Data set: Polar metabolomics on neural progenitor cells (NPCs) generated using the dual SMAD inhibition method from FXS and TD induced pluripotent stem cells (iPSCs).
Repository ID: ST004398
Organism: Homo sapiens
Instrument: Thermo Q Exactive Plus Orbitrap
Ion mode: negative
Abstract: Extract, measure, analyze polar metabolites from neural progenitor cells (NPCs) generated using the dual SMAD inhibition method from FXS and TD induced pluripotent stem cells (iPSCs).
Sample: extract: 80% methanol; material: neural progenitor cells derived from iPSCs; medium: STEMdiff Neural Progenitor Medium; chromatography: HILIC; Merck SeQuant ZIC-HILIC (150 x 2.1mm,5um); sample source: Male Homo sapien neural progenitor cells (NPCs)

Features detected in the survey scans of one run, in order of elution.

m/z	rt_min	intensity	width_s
274.094	8.75	1.6e5	4
295.131	8.75	1.5e5	4
241.120	8.75	1.5e5	4
243.089	8.75	1.5e5	4
247.083	8.75	1.5e5	4
333.122	8.75	1.5e5	4
348.133	8.75	1.5e5	4
235.083	8.75	1.5e5	6
549.195	8.75	1.4e5	12
283.131	8.75	1.4e5	4
365.125	8.75	2.3e5	8
129.055	8.77	4.2e5	50
306.052	8.77	2.4e5	12
731.256	8.77	1.7e5	10
548.191	8.77	7.0e5	12
76.969	8.82	1.1e6	65
174.087	8.82	1.8e5	11
185.111	8.82	1.3e5	8
315.097	8.82	2.7e5	11
329.061	8.82	1.3e5	8
681.229	8.84	1.7e5	7
300.049	8.84	6.4e5	12
287.050	8.86	4.4e5	7
133.026	8.86	2.7e5	10
520.145	8.86	2.1e5	9
182.963	8.86	1.8e5	7
162.040	8.86	1.3e5	6
174.946	8.89	1.3e5	11
171.006	8.91	6.7e5	11
154.011	8.91	3.3e5	13
337.079	8.91	2.5e5	10
101.034	8.91	1.5e5	8
188.046	8.91	1.5e5	16
173.082	8.93	1.1e6	35
145.061	8.93	1.0e6	16
152.045	8.93	9.9e5	37
94.003	8.93	9.4e5	16
150.030	8.93	8.6e5	18
158.046	8.93	7.7e5	35
166.061	8.93	7.6e5	35
